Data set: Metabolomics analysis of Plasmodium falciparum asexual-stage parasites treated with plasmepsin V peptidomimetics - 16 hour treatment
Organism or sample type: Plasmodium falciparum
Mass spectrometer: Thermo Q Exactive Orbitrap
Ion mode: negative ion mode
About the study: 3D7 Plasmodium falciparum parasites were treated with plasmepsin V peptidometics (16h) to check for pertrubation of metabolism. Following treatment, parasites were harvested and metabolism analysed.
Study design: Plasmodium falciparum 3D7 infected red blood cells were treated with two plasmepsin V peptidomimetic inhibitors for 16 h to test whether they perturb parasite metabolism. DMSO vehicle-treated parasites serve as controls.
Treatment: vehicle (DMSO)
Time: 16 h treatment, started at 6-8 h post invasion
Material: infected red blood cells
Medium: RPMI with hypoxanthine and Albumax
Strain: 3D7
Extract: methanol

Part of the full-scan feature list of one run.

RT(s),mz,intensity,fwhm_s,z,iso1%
1635,341.869,2.4e5,12,-,-
1635,391.843,1.1e5,10,-,-
1636,306.897,1.7e5,18,-,-
1637,361.865,2.2e5,13,-,-
1637,238.913,1.9e5,16,-,-
1637,414.847,1.6e5,12,1,15
1637,464.821,8.8e4,9,-,-
1637,497.807,7.9e4,10,-,-
1638,258.909,1.5e5,15,-,-
1638,447.833,1.5e5,10,1,4
1639,500.815,2.4e5,14,1,10
1639,434.844,1.9e5,18,1,7
1639,553.797,7.0e4,12,-,-
1640,467.830,1.2e5,14,-,-
1641,397.860,2.7e5,12,1,5
1641,417.856,2.1e5,13,-,-
1641,450.842,2.0e5,13,1,8
1641,520.811,8.3e4,11,1,21
1641,573.795,6.3e4,11,1,25
1642,311.892,3.0e5,16,1,5
1642,364.874,2.8e5,14,1,8
1642,606.780,1.0e5,13,-,-
1642,503.824,1.0e5,12,-,-
1642,470.838,8.6e4,12,-,-
1642,523.820,8.3e4,10,1,15
1642,556.807,8.1e4,13,-,-
1645,146.966,7.5e4,4,-,-
1647,294.179,1.6e5,31,1,11
1650,278.148,6.1e4,9,-,-
1654,96.988,7.5e4,4,-,-
1655,373.885,5.9e4,8,-,-
1656,771.744,7.7e4,7,-,-
1656,401.370,6.7e4,14,-,-
1657,116.929,1.9e5,36,-,-
1657,559.815,9.6e4,13,-,-
1657,1036.654,8.5e4,14,-,-
1657,431.868,7.6e4,9,-,-
1657,791.745,7.1e4,6,-,-
1657,844.725,6.2e4,8,-,-
1657,613.801,6.1e4,14,-,-
1658,96.970,1.7e5,40,-,-
1658,579.812,1.2e5,12,-,-
1658,665.779,9.0e4,9,-,-
1658,568.833,7.8e4,8,-,-
1659,171.139,2.0e5,32,-,-
1659,185.155,1.4e5,12,-,-
1659,96.988,1.2e5,5,-,-
1659,685.778,1.1e5,10,-,-
1659,199.007,1.0e5,8,-,-
1659,632.795,1.0e5,12,-,-
1659,257.176,9.7e4,5,-,-
1659,738.761,7.7e4,11,-,-
1660,930.692,2.3e5,25,-,-
1660,145.979,6.8e4,12,-,-
1661,718.762,2.1e5,19,-,-
1661,1014.673,1.1e5,9,-,-
1662,185.971,7.6e4,12,-,-
1662,348.888,6.9e4,10,-,-
1663,533.253,1.9e5,13,1,25
1663,137.025,1.4e5,14,-,-
1663,290.030,6.3e4,14,-,-
1663,95.980,5.9e4,25,-,-
1663,167.961,5.9e4,29,-,-
1664,531.255,1.8e5,14,-,-
1664,158.944,1.1e5,13,-,-
1664,908.711,1.0e5,14,-,-
1664,696.779,7.1e4,19,-,-
1664,134.973,6.6e4,6,-,-
1665,389.877,1.1e5,16,-,-
1665,802.744,9.1e4,23,-,-
1665,154.087,6.9e4,17,-,-
1665,112.986,2.0e5,26,-,-
1665,652.791,1.4e5,4,-,-
1665,224.916,9.4e4,39,-,-
1665,336.898,8.1e4,12,-,-
1665,453.851,8.0e4,5,-,-
1665,126.905,6.8e4,17,-,-
1666,248.582,1.4e5,4,-,-
1666,115.076,1.2e5,40,-,-
1666,246.150,8.7e4,12,-,-
1666,123.971,8.6e4,18,-,-
1666,198.059,7.9e4,5,-,-
1666,513.202,7.0e4,8,-,-
1667,221.155,1.7e5,20,-,-
1667,250.940,1.4e5,4,-,-
1667,233.155,1.3e5,20,-,-
1667,160.077,1.0e5,13,-,-
1667,211.134,8.9e4,13,-,-
1667,150.998,6.3e4,11,-,-
1668,138.020,2.5e5,18,-,-
1668,129.092,8.7e4,10,-,-
1668,494.868,6.6e4,12,-,-
1669,235.170,3.5e5,24,-,-
1669,451.433,1.4e5,9,-,-
1669,122.000,1.4e5,11,-,-
1669,225.131,9.5e4,6,-,-
1670,451.278,2.1e5,8,-,-
1670,490.874,2.0e5,18,-,-
1670,401.871,1.7e5,20,-,-
1670,145.123,1.7e5,20,-,-
1670,239.067,1.4e5,23,-,-
1670,286.177,1.2e5,16,-,-
1670,725.259,9.8e4,9,-,-
1670,517.335,7.9e4,12,-,-
1671,495.324,2.2e5,15,-,-
1671,246.942,1.5e5,8,-,-
1671,206.047,1.5e5,26,-,-
1671,220.147,1.3e5,21,-,-
1671,281.249,1.2e5,8,-,-
1671,169.098,1.0e5,8,-,-
1671,206.155,9.9e4,11,-,-
1671,512.346,8.8e4,13,-,-
1672,348.388,1.3e5,6,-,-
1672,155.083,9.8e4,17,-,-
1672,292.192,9.7e4,16,-,-
1673,235.121,1.6e5,17,-,-
1673,263.134,1.5e5,7,-,-
1673,492.871,1.5e5,17,-,-
1673,312.011,1.0e5,10,-,-
1673,453.300,9.5e4,17,-,-
1673,368.384,8.9e4,21,-,-
1674,558.297,1.9e5,15,-,-
1674,250.037,1.5e5,19,-,-
1674,313.164,1.3e5,7,-,-
1675,207.150,2.3e5,24,-,-
1675,237.124,2.1e5,28,-,-
1675,230.936,1.2e5,12,-,-
1675,327.180,1.2e5,10,-,-
1675,335.900,1.1e5,18,-,-
1675,537.318,8.7e4,16,-,-
1676,569.265,2.5e5,32,-,-
1676,314.900,1.3e5,6,-,-
1676,652.790,1.2e5,8,-,-
1676,603.156,9.5e4,13,-,-
1676,144.982,6.3e4,20,-,-
1676,623.239,5.8e4,16,-,-
1676,579.277,3.2e5,34,-,-
1676,135.945,2.6e5,14,-,-
1676,225.124,1.9e5,6,-,-
1676,805.445,1.7e5,27,-,-
1676,225.204,1.6e5,17,-,-
1676,451.224,1.6e5,16,-,-
1676,137.941,1.4e5,5,-,-
1676,183.012,1.2e5,22,-,-
1676,284.268,1.1e5,10,-,-
1676,488.878,1.1e5,8,-,-
1676,389.877,6.4e4,10,-,-
1677,212.075,2.6e5,13,1,13
1677,777.523,2.5e5,29,-,-
1677,256.236,1.5e5,10,-,-
1677,144.970,6.0e4,8,-,-
1678,225.138,2.3e5,37,-,-
1678,91.022,2.2e5,24,-,-
1678,198.060,1.8e5,12,-,-
1678,225.191,1.5e5,9,-,-
1678,229.171,1.4e5,17,-,-
1678,791.538,1.2e5,18,-,-
1678,656.642,6.3e4,7,-,-
1679,338.245,2.2e5,22,-,-
1679,265.148,1.9e5,29,-,-
1679,513.832,1.7e5,8,-,-
1679,663.258,1.3e5,26,-,-
1679,213.161,1.2e5,31,-,-
1679,749.491,1.2e5,7,-,-
1680,475.317,1.9e5,32,-,-
1680,287.161,1.6e5,17,-,-
1681,381.203,2.5e5,36,-,-
1681,721.462,2.4e5,31,-,-
1682,199.170,3.2e5,42,-,-
1682,225.184,3.0e5,37,-,-
1682,778.525,1.5e5,24,-,-
1682,225.115,1.4e5,12,-,-
1682,190.944,1.3e5,5,-,-
1682,295.907,1.2e5,28,-,-
1682,214.189,1.0e5,24,-,-
1683,241.217,2.3e5,21,-,-
1683,823.481,2.3e5,27,1,63
1683,128.333,6.3e4,36,-,-
1684,619.296,2.6e5,33,-,-
1684,253.217,1.5e5,5,-,-
1684,230.155,1.1e5,17,-,-
1684,112.833,1.0e5,29,-,-
1685,656.138,1.8e5,9,-,-
1685,451.226,1.6e5,6,-,-
1685,903.667,1.6e5,9,-,-
1685,722.465,1.3e5,16,-,-
1685,806.448,1.2e5,9,-,-
1685,297.244,9.8e4,32,-,-
1686,250.145,2.9e5,31,-,-
1686,451.263,2.9e5,32,-,-
1686,713.475,1.8e5,27,-,-
1687,601.257,1.5e5,24,-,-
1687,929.446,1.4e5,9,-,-
1687,580.279,1.4e5,9,-,-
1687,966.670,1.3e5,16,-,-
1687,269.212,1.1e5,19,-,-
1687,154.087,6.8e4,17,-,-
1687,764.508,2.4e5,22,-,-
1687,123.902,2.3e5,21,-,-
1687,597.312,2.0e5,18,-,-
1687,225.124,1.4e5,6,-,-
1687,867.447,1.4e5,16,-,-
1687,194.082,1.1e5,14,-,-
1687,473.276,6.9e4,9,-,-
1688,116.934,3.2e5,31,-,-
1688,232.044,2.2e5,17,-,-
1688,641.277,1.9e5,24,-,-
1688,284.268,1.1e5,10,-,-
1688,904.669,9.9e4,11,-,-
1688,725.260,5.9e4,17,-,-
1689,496.298,3.1e5,29,-,-
1689,482.330,2.2e5,8,-,-
1689,965.669,2.1e5,24,-,-
1689,517.275,2.0e5,31,-,-
1689,309.174,1.6e5,20,-,-
1689,134.047,1.5e5,18,-,-
1689,271.227,1.1e5,16,-,-
1689,353.200,1.1e5,16,-,-
1689,283.228,6.6e4,15,-,-
1689,267.233,6.3e4,28,-,-
1690,229.935,1.8e5,15,-,-
1690,269.248,1.5e5,17,-,-
1690,257.212,1.1e5,23,-,-
1690,327.255,1.0e5,18,-,-
1690,620.298,1.0e5,15,-,-
1690,313.238,5.9e4,13,-,-
1691,227.202,3.1e5,28,-,-
1691,122.972,8.0e4,28,-,-
1692,451.278,2.5e5,11,-,-
1692,537.317,1.0e5,13,-,-
1693,846.467,1.6e5,28,-,-
1693,623.240,1.0e5,12,-,-
1693,278.148,1.0e5,11,-,-
1693,889.429,6.0e4,7,-,-
1694,135.945,2.7e5,19,-,-
1694,645.148,1.2e5,13,-,-
1694,451.244,1.2e5,12,-,-
1694,739.636,9.3e4,10,-,-
1694,184.960,5.9e4,14,-,-
1695,570.268,1.3e5,14,-,-
1695,481.332,1.2e5,16,-,-
1697,241.072,1.1e5,6,-,-
1697,740.121,8.0e4,17,-,-
1698,137.941,1.3e5,16,-,-
1698,225.199,8.0e4,10,-,-
1698,676.147,7.9e4,14,-,-
1698,225.115,7.3e4,6,-,-
1699,125.900,1.4e5,19,-,-
1699,248.973,1.2e5,12,-,-
1699,614.148,7.6e4,6,-,-
1700,290.029,6.7e4,4,-,-
1701,129.056,6.2e4,43,-,-
1702,793.105,7.3e4,6,-,-
1702,667.130,6.3e4,16,-,-
1702,698.130,5.8e4,8,-,-
1704,170.028,1.2e5,14,-,-
1708,229.109,2.2e5,22,-,-
1709,118.041,7.0e4,27,-,-
1709,144.111,6.1e4,7,-,-
1711,103.015,5.9e4,14,-,-
1714,276.110,8.7e4,18,-,-
1714,163.051,8.5e4,16,-,-
1715,120.046,8.5e4,19,-,-
1715,233.103,8.5e4,19,-,-
1716,165.031,1.0e5,18,-,-
1716,736.798,6.2e4,18,-,-
1716,767.417,1.1e5,8,-,-
1717,652.818,6.2e4,14,-,-
1719,109.004,3.5e5,69,-,-
1719,164.035,1.3e5,86,-,-
1719,886.727,7.8e4,10,-,-
1719,813.736,6.7e4,9,-,-
1721,866.720,1.1e5,6,-,-
1722,146.025,6.2e4,24,-,-
1722,873.381,6.0e4,7,-,-
1723,348.022,9.4e4,17,-,-
1723,580.315,7.4e4,12,-,-
1723,666.782,6.1e4,13,-,-
1724,303.037,3.5e5,24,-,-
1724,792.245,6.1e4,19,-,-
1727,216.994,7.4e4,21,-,-
1727,304.041,6.3e4,13,-,-
1729,686.282,9.2e4,16,-,-
1732,508.836,5.9e4,32,-,-
1733,864.728,7.8e4,40,-,-
1733,758.772,7.7e4,32,-,-
1735,312.011,6.2e4,41,-,-
1735,325.904,6.2e4,8,-,-
1736,504.860,6.3e4,7,-,-
1738,769.773,6.7e4,14,-,-
1742,580.314,6.9e4,19,-,-
1744,150.002,2.2e5,20,1,9
1746,420.877,5.8e4,7,-,-
1748,284.268,7.4e4,16,-,-
1750,137.036,8.2e4,18,-,-
1752,822.755,8.7e4,29,-,-
1752,739.262,8.4e4,15,-,-
1753,515.850,1.2e5,20,-,-
1754,931.193,5.8e4,5,-,-
1755,716.789,1.2e5,17,-,-
1755,686.280,9.5e4,21,-,-
1759,420.877,7.5e4,8,-,-
1759,811.762,6.6e4,34,-,-
1759,683.773,6.6e4,11,-,-
1763,652.816,5.9e4,25,-,-
1765,1001.336,6.9e4,12,-,-
1767,792.245,6.0e4,22,-,-
1768,196.019,6.6e4,26,-,-
1768,1120.635,6.3e4,9,-,-
1769,599.834,6.5e4,8,-,-
1769,727.782,6.2e4,8,-,-
1771,557.843,8.6e4,14,-,-
1771,149.018,6.4e4,14,-,-
1772,1003.672,1.0e5,5,-,-
1773,630.834,6.3e4,7,-,-
1774,758.778,8.4e4,15,-,-
1775,864.732,8.3e4,8,-,-
1775,641.825,7.3e4,9,-,-
1776,495.841,9.7e4,25,-,-
1776,188.922,7.2e4,25,-,-
1778,754.419,6.7e4,19,-,-
1778,1089.637,6.6e4,11,-,-
1778,702.793,6.3e4,19,-,-
1780,769.772,8.7e4,4,-,-
1780,1116.642,6.5e4,19,-,-
1781,878.212,6.2e4,20,-,-
1783,724.773,6.4e4,3,-,-
1783,284.268,6.3e4,24,-,-
1788,610.826,1.0e5,32,-,-
1789,972.685,7.6e4,9,-,-
1789,944.025,6.2e4,18,-,-
1790,686.281,9.9e4,23,-,-
1790,800.774,6.6e4,6,-,-
1791,860.050,1.0e5,23,-,-
1791,580.815,6.3e4,10,-,-
1792,853.755,5.9e4,12,-,-
1793,648.119,7.8e4,26,-,-
1795,641.826,6.3e4,25,-,-
1796,727.779,6.1e4,12,-,-
1799,188.973,7.5e4,9,-,-
1799,710.119,6.7e4,10,-,-
1799,652.816,6.6e4,15,-,-
1799,122.983,6.0e4,15,-,-
1799,984.175,5.9e4,7,-,-
1800,599.833,8.9e4,8,-,-
1801,898.209,6.1e4,11,-,-
1801,100.975,5.8e4,9,-,-
1802,420.877,7.9e4,9,-,-
1803,738.111,7.9e4,10,-,-
1803,732.430,5.9e4,6,-,-
1805,864.730,8.3e4,16,-,-
1807,652.789,8.4e4,13,-,-
1807,188.906,7.0e4,14,-,-
1807,100.996,6.7e4,14,-,-
1807,122.951,6.2e4,11,-,-
1808,838.060,1.1e5,30,-,-
1808,705.799,8.6e4,19,-,-
1809,633.296,7.8e4,7,-,-
1810,730.786,6.1e4,18,-,-
1811,228.908,6.5e4,15,-,-
1811,228.975,6.0e4,9,-,-
1812,100.979,6.4e4,33,-,-
1813,1071.980,7.1e4,14,-,-
1813,188.916,6.3e4,22,-,-
1815,146.980,7.2e4,33,-,-
1816,736.799,8.7e4,24,-,-
1816,853.756,6.1e4,12,-,-
1818,1089.636,8.2e4,5,-,-
1818,738.113,7.9e4,9,-,-
1819,895.372,8.4e4,8,-,-
1819,1056.654,5.8e4,12,-,-
1820,825.228,7.1e4,29,-,-
1820,992.693,5.9e4,9,-,-
1821,495.841,1.1e5,15,-,-
1821,580.314,8.4e4,22,-,-
1821,928.720,6.4e4,7,-,-
1822,800.774,8.1e4,15,-,-
1822,648.119,6.6e4,5,-,-
1823,526.833,2.2e5,133,-,-
1823,864.725,8.1e4,15,-,-
1823,772.247,6.7e4,14,-,-
1824,944.026,6.1e4,23,-,-
1825,652.816,7.7e4,17,-,-
1826,652.790,7.2e4,15,-,-
1826,966.013,6.9e4,16,-,-
1827,931.192,6.5e4,10,-,-
1828,1003.672,1.0e5,13,-,-
1828,873.381,1.0e5,7,-,-
1828,811.764,6.9e4,11,-,-
1829,864.740,9.0e4,11,-,-
1829,1142.619,8.7e4,7,-,-
1831,780.762,1.2e5,39,-,-
1831,792.747,6.2e4,13,-,-
1832,122.952,7.5e4,6,-,-
1832,100.974,6.6e4,21,-,-
1833,630.834,8.3e4,5,-,-
1833,256.236,7.1e4,17,-,-
1833,683.818,6.0e4,10,-,-
1834,100.996,7.2e4,5,-,-
1835,762.484,7.8e4,8,-,-
